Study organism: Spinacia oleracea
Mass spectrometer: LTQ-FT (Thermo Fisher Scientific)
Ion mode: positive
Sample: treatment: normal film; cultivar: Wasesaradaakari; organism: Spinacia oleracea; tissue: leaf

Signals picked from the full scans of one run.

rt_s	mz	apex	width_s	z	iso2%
1159	1043.005	1.9e4	8	3	-
1159	743.119	1.9e4	7	-	-
1159	662.643	1.7e4	8	-	-
1159	662.543	1.5e4	12	-	-
1159	368.568	1.5e4	14	-	-
1159	791.257	1.4e4	10	-	-
1159	662.844	1.3e4	10	-	-
1159	735.934	1.3e4	9	3	-
1159	359.735	1.2e4	14	-	-
1159	594.072	1.2e4	12	-	-
1159	662.742	1.2e4	10	-	-
1159	816.849	1.2e4	7	-	-
1159	827.676	1.1e4	9	2	-
1159	215.844	1.1e4	10	-	-
1159	345.534	9.8e3	14	-	-
1159	1049.389	9.4e3	8	-	-
1159	359.739	8.9e3	18	-	-
1159	635.774	8.6e3	9	-	-
1161	594.696	3.1e4	9	-	-
1161	736.158	3.1e4	12	-	-
1161	350.117	2.8e4	12	-	-
1161	751.246	2.4e4	7	-	-
1161	678.652	2.3e4	18	-	-
1161	691.038	1.8e4	12	-	-
1161	715.120	1.7e4	12	-	-
1161	678.510	1.6e4	14	-	-
1161	502.581	1.3e4	21	-	-
1161	308.001	1.3e4	22	-	-
1161	736.381	1.1e4	12	-	-
1161	678.795	1.0e4	16	-	-
1161	662.443	1.0e4	9	-	-
1161	269.801	1.0e4	25	-	-
1162	565.250	3.2e4	7	-	-
1162	394.893	1.1e4	25	-	-
1162	827.923	1.1e4	5	-	-
1162	817.280	1.1e4	12	-	-
1162	249.206	9.7e3	25	-	-
1162	394.883	9.3e3	22	-	-
1162	552.825	8.8e3	14	-	-
1162	614.247	8.6e3	16	-	-
1164	420.187	2.2e4	7	-	-
1164	1081.732	2.2e4	7	3	-
1164	552.836	1.7e4	18	-	-
1164	714.252	1.5e4	6	-	-
1164	665.231	9.1e3	10	-	-
1166	833.237	2.1e4	8	-	-
1166	321.155	1.5e4	8	-	-
1166	1123.682	1.3e4	30	-	-
1166	308.001	9.3e3	13	-	-
1166	965.394	8.7e3	8	-	-
1168	374.145	2.7e4	10	1	-
1168	425.202	2.3e4	6	-	-
1168	442.229	1.5e4	8	-	-
1168	695.277	1.5e4	8	-	-
1168	712.304	1.4e4	8	-	-
1170	540.613	2.8e4	26	-	-
1172	236.184	2.1e4	14	-	-
1174	614.288	1.9e4	16	-	-
1175	521.203	1.5e4	7	-	-
1175	670.367	1.3e4	11	-	-
1175	549.255	8.9e3	9	-	-
1177	1157.322	2.9e4	7	1	-
1177	280.082	2.8e4	11	-	-
1177	302.124	1.9e4	7	-	-
1177	469.354	1.3e4	27	-	-
1179	666.066	2.2e4	18	-	-
1179	610.813	9.9e3	11	-	-
1181	732.572	3.2e4	17	-	-
1181	732.673	2.6e4	13	-	-
1181	732.473	2.4e4	18	-	-
1181	665.976	2.4e4	20	-	-
1181	609.219	2.4e4	9	-	-
1181	732.371	2.3e4	9	-	-
1181	666.158	2.2e4	13	-	-
1181	541.281	1.2e4	26	-	-
1181	610.393	9.3e3	11	3	-
1183	350.117	2.4e4	31	1	-
1183	732.772	2.3e4	11	-	-
1183	665.883	1.6e4	11	-	-
1183	810.387	1.3e4	408	-	-
1183	864.329	1.2e4	7	-	-
1184	486.219	2.9e4	8	-	-
1184	691.051	2.5e4	15	-	-
1184	614.271	2.3e4	21	-	-
1184	552.846	2.0e4	19	-	-
1184	813.634	1.8e4	9	3	-
1184	502.589	1.5e4	17	-	-
1184	425.271	1.4e4	17	-	-
1184	915.464	1.3e4	17	-	-
1184	1124.686	1.1e4	30	-	-
1184	813.523	1.0e4	11	3	-
1184	368.567	1.0e4	13	-	-
1184	266.233	9.6e3	26	-	-
1184	339.108	8.8e3	8	-	-
1186	813.746	2.1e4	18	-	-
1186	666.250	1.9e4	15	-	-
1186	536.198	1.6e4	11	-	-
1186	814.080	1.2e4	15	-	-
1186	915.334	1.0e4	11	-	-
1190	963.696	2.5e4	7	-	-
1190	964.030	1.8e4	11	-	-
1190	964.353	1.6e4	13	-	-
1190	368.579	1.2e4	19	-	-
1190	666.068	1.0e4	23	-	-
1190	812.417	1.0e4	13	-	-
1192	789.801	3.0e4	25	-	-
1192	1473.554	2.8e4	11	-	-
1192	552.865	2.6e4	29	-	-
1192	811.193	2.6e4	7	-	-
1192	333.061	2.5e4	7	-	-
1192	395.113	2.2e4	7	-	-
1192	589.226	2.2e4	17	3	-
1192	884.086	2.2e4	13	-	-
1192	1105.706	2.2e4	27	-	-
1192	1397.492	2.0e4	11	-	-
1192	789.773	1.9e4	15	-	-
1192	643.338	1.8e4	11	-	-
1192	872.985	1.7e4	9	-	-
1192	425.280	1.7e4	31	-	-
1192	460.718	1.6e4	23	-	-
1192	873.434	1.5e4	7	-	-
1192	785.891	1.4e4	13	-	-
1192	665.884	1.1e4	19	-	-
1192	269.804	9.8e3	22	-	-
1192	327.692	9.7e3	33	-	-
1192	1204.523	9.0e3	11	2	-
1194	873.205	2.5e4	9	-	-
1194	1105.675	2.4e4	26	-	-
1194	263.409	2.3e4	7	-	-
1194	883.829	2.3e4	7	-	-
1194	1382.114	2.3e4	23	-	-
1194	921.429	2.1e4	25	-	-
1194	544.286	1.9e4	15	-	-
1194	714.538	1.9e4	7	-	-
1194	589.811	1.8e4	17	-	-
1194	394.902	1.6e4	15	-	-
1194	714.903	1.4e4	7	-	-
1194	460.707	1.3e4	18	-	-
1194	982.236	1.2e4	13	-	-
1194	394.896	1.2e4	15	-	-
1194	981.990	1.1e4	17	-	-
1194	552.884	1.0e4	24	-	-
1194	982.111	1.0e4	7	-	-
1194	816.170	9.8e3	7	-	-
1194	249.206	9.6e3	29	-	-
1194	368.576	9.5e3	11	-	-
1194	832.868	8.8e3	17	-	-
1194	539.602	8.5e3	17	-	-
1196	552.855	3.3e4	11	-	-
1196	785.857	3.2e4	17	-	-
1196	425.276	2.6e4	15	-	-
1196	502.597	2.6e4	17	-	-
1196	394.898	2.4e4	23	-	-
1196	785.990	2.1e4	9	-	-
1196	873.100	2.1e4	9	-	-
1196	585.039	2.1e4	9	-	-
1196	921.409	2.1e4	25	-	-
1196	714.811	2.0e4	11	-	-
1196	368.571	1.6e4	23	-	-
1196	785.687	1.3e4	11	2	-
1196	544.054	1.3e4	11	-	-
1196	827.168	1.2e4	13	-	-
1197	589.309	2.9e4	15	3	-
1197	883.461	2.4e4	15	2	-
1197	707.572	2.4e4	19	-	-
1197	883.337	2.1e4	15	2	-
1197	1009.668	1.8e4	11	-	-
1197	1000.662	1.8e4	12	3	-
1197	1264.445	1.7e4	12	-	-
1197	425.292	1.6e4	27	-	-
1197	1009.810	1.4e4	13	-	-
1197	460.734	1.2e4	33	-	-
1197	607.204	1.1e4	8	-	-
1197	642.610	9.5e3	13	-	-
1199	785.968	2.1e4	10	-	-
1199	785.300	2.0e4	21	-	-
1199	707.671	1.8e4	17	-	-
1199	884.213	1.7e4	21	-	-
1199	425.288	1.7e4	33	-	-
1199	394.909	1.5e4	25	-	-
1199	368.583	1.2e4	42	-	-
1201	883.588	3.2e4	19	-	-
1204	1111.318	1.2e4	10	-	-
1204	778.700	1.1e4	18	-	-
1206	350.117	2.6e4	14	-	-
1208	738.737	2.3e4	6	-	-
1208	738.921	1.9e4	10	-	-
1208	812.910	1.7e4	19	-	-
1208	469.354	1.5e4	46	-	-
1208	707.184	1.3e4	12	-	-
1208	777.700	1.3e4	23	-	-
1210	614.304	3.1e4	33	-	-
1210	813.011	3.1e4	6	-	-
1210	598.001	2.9e4	10	-	-
1210	552.874	2.8e4	23	-	-
1210	812.711	2.8e4	10	-	-
1210	789.813	2.6e4	22	-	-
1210	598.233	2.4e4	23	-	-
1210	738.829	2.2e4	15	-	-
1210	764.497	2.1e4	10	3	-
1210	739.101	2.0e4	15	-	-
1210	394.913	2.0e4	37	-	-
1210	863.890	1.9e4	17	-	-
1210	502.614	1.9e4	27	-	-
1210	860.183	1.9e4	12	-	-
1210	357.118	1.8e4	10	-	-
1210	598.310	1.8e4	16	-	-
1210	460.728	1.8e4	29	-	-
1210	902.898	1.7e4	15	-	-
1210	971.627	1.6e4	13	-	-
1210	812.510	1.4e4	15	-	-
1210	677.426	1.3e4	10	-	-
1210	1015.636	1.3e4	12	-	-
1210	648.337	1.2e4	10	-	-
1210	1015.757	1.0e4	13	-	-
1210	706.433	8.5e3	23	-	-
1212	648.169	2.9e4	17	1	-
1212	862.998	2.9e4	13	3	-
1212	597.846	2.9e4	15	-	-
1212	707.001	2.7e4	11	1	-
1212	614.312	2.7e4	9	-	-
1212	691.099	2.6e4	11	-	-
1212	552.883	2.3e4	7	-	-
1212	764.718	2.2e4	8	-	-
1212	860.309	2.1e4	12	-	-
1212	719.305	2.1e4	8	-	-
1212	860.059	2.0e4	13	-	-
1212	970.747	1.0e4	17	1	-
1212	903.015	9.6e3	15	-	-
1214	540.948	3.1e4	19	-	-
1214	707.092	2.9e4	12	1	-
1214	971.499	2.1e4	14	-	-
1214	970.874	2.0e4	12	2	-
1214	597.849	1.9e4	15	-	-
1214	394.921	1.7e4	20	-	-
1214	502.622	1.5e4	11	-	-
1214	308.001	1.4e4	42	-	-
1214	1109.996	1.3e4	13	-	-
1214	460.740	1.2e4	16	-	-
1215	971.126	2.8e4	11	-	-
1215	776.698	2.1e4	15	-	-
1215	764.608	2.1e4	13	-	-
1215	1097.303	2.0e4	7	-	-
1215	859.932	1.4e4	17	2	-
1215	309.998	1.1e4	66	-	-
1215	778.900	1.1e4	15	-	-
1215	863.768	1.1e4	15	-	-
1215	706.182	1.1e4	19	-	-
1217	641.220	2.9e4	7	-	-
1217	833.222	1.6e4	6	-	-
1217	552.839	1.3e4	7	-	-
1217	706.709	1.2e4	11	-	-
1217	1109.854	1.1e4	19	-	-
1217	1140.660	9.3e3	40	-	-
1219	691.064	2.7e4	15	-	-
1219	502.593	1.7e4	11	-	-
1219	460.710	1.4e4	22	-	-
1219	1171.509	1.4e4	11	-	-
1219	965.395	1.2e4	15	-	-
1221	411.129	2.2e4	7	-	-
1221	552.852	2.1e4	13	-	-
1221	563.221	1.7e4	7	-	-
1221	1123.683	1.7e4	44	-	-
1221	492.202	1.2e4	17	-	-
1221	280.082	9.4e3	9	-	-
1223	1119.731	3.1e4	83	-	-
1223	657.167	2.1e4	7	-	-
1223	551.353	1.4e4	31	-	-
1223	425.271	1.3e4	11	-	-
1223	381.036	1.2e4	121	-	-
1225	350.117	2.7e4	109	1	-
1225	519.244	1.7e4	5	-	-
1225	536.271	8.8e3	7	-	-
1226	236.184	2.4e4	33	-	-
1226	907.135	1.6e4	9	-	-
1226	803.226	8.7e3	7	-	-
1228	906.384	2.4e4	7	2	-
1228	906.134	1.7e4	7	-	-
1228	614.247	1.3e4	13	-	-
1228	875.211	9.9e3	7	-	-
1230	538.287	1.8e4	7	-	-
1230	521.260	1.6e4	7	-	-
1230	552.835	1.4e4	11	-	-
1230	308.001	1.2e4	17	-	-
1230	1124.685	1.1e4	42	-	-
1230	394.884	1.1e4	7	-	-
1230	425.260	9.9e3	18	-	-
1232	614.271	1.7e4	9	-	-
1232	536.228	1.6e4	13	-	-
1232	1139.656	1.1e4	44	-	-
1232	541.282	1.1e4	51	-	-
1232	694.899	1.0e4	15	-	-
1234	1120.733	1.2e4	78	-	-
1236	540.948	2.3e4	30	-	-
1237	443.298	2.3e4	7	-	-
1237	1141.329	2.2e4	7	1	-
1237	679.282	1.4e4	8	-	-
1237	661.272	1.2e4	11	-	-
1239	339.093	1.8e4	9	-	-
1239	502.591	1.4e4	10	-	-
1241	691.054	2.9e4	19	-	-
1241	614.272	2.9e4	20	-	-
1241	394.893	1.4e4	17	-	-
1241	536.228	1.2e4	17	-	-
1241	368.567	1.2e4	20	-	-
1243	381.036	1.1e4	21	-	-
1245	594.250	2.0e4	9	-	-
1245	536.271	1.4e4	10	-	-
1245	519.245	1.3e4	8	-	-
1245	387.202	8.6e3	11	-	-
1245	786.285	8.6e3	10	-	-
1247	268.080	2.1e4	8	-	-
1247	1382.104	1.9e4	13	-	-
1247	502.595	1.8e4	33	-	-
1247	425.277	1.8e4	34	-	-
1247	460.715	1.4e4	21	-	-
1247	368.575	1.4e4	15	-	-
1247	1212.034	1.2e4	8	-	-
1247	825.211	1.2e4	9	-	-
1247	345.539	9.1e3	26	-	-
1247	249.206	8.7e3	56	-	-
1249	1078.827	2.2e4	5	-	-
1249	552.843	2.1e4	19	-	-
1249	502.587	1.6e4	17	-	-
1249	1476.420	1.5e4	5	-	-
1249	394.889	1.3e4	11	-	-
1249	327.692	9.1e3	15	-	-
1251	691.066	3.1e4	17	-	-
1251	552.856	2.8e4	17	-	-
1251	394.900	2.1e4	30	-	-
1251	460.716	1.6e4	27	-	-
1251	1078.896	1.3e4	9	-	-
1251	309.998	1.1e4	70	-	-
1251	1078.753	1.1e4	15	-	-
1252	329.085	2.6e4	7	-	-
1252	1265.446	2.4e4	5	1	-
1252	1330.360	2.4e4	5	-	-
1252	921.418	2.0e4	17	-	-
1252	425.284	1.5e4	22	-	-
1254	614.281	2.9e4	28	-	-
1254	695.125	1.5e4	7	-	-
1254	1138.499	1.1e4	7	-	-
1254	610.213	1.0e4	44	-	-
1256	789.789	2.3e4	21	-	-
1258	502.602	1.4e4	25	-	-
1258	389.218	9.1e3	8	-	-
1260	643.371	2.1e4	8	-	-
1260	1048.535	1.6e4	16	-	-
1260	394.911	1.1e4	17	-	-
1262	982.254	3.2e4	12	1	-
1262	982.003	3.0e4	16	-	-
1262	1047.270	2.7e4	17	3	-
1262	614.301	2.1e4	16	-	-
1262	789.807	1.9e4	10	-	-
1262	1121.930	1.8e4	8	-	-
1262	552.873	1.7e4	14	-	-
1262	502.610	1.3e4	27	-	-
1262	981.749	1.2e4	12	-	-
1262	612.210	1.0e4	51	-	-
1262	541.282	9.9e3	27	-	-
1264	981.879	3.2e4	12	-	-
1264	924.357	3.2e4	12	-	-
1264	1208.465	2.9e4	8	-	-
1264	1208.391	2.4e4	8	-	-
1264	1208.310	2.2e4	10	-	-
1264	1047.137	2.0e4	12	-	-
1264	1208.542	1.8e4	14	-	-
1264	1122.503	1.6e4	10	-	-
1264	982.377	1.6e4	8	-	-
1264	591.172	1.6e4	10	-	-
1264	924.239	1.5e4	12	-	-
1264	1309.000	1.4e4	10	-	-
1264	1208.698	1.4e4	10	-	-
1264	872.835	1.3e4	12	3	-
1264	308.001	1.2e4	42	-	-
1264	981.689	1.1e4	12	-	-
1264	1050.069	8.7e3	10	-	-
1266	1047.737	3.2e4	12	-	-
1266	425.093	2.9e4	12	-	-
1266	924.118	2.8e4	10	-	-
1266	1208.612	2.7e4	10	-	-
1266	614.275	2.5e4	8	-	-
1266	873.005	2.3e4	12	-	-
1266	1208.232	1.8e4	8	-	-
1266	1273.314	1.8e4	14	1	-
1266	670.294	1.8e4	8	-	-
1266	981.816	1.7e4	12	2	-
1266	1105.671	1.7e4	38	-	-
1266	425.271	1.7e4	42	-	-
1266	1121.853	1.6e4	8	-	-
1266	460.709	1.5e4	40	-	-
1266	1122.571	1.2e4	12	-	-
1266	368.570	1.0e4	45	-	-
1266	979.275	9.6e3	8	-	-
1266	983.314	9.1e3	10	-	-
1268	445.135	2.4e4	10	-	-
1268	413.108	2.0e4	8	-	-
1268	394.896	1.5e4	14	-	-
1268	924.707	1.2e4	12	-	-
1268	266.233	1.1e4	63	-	-
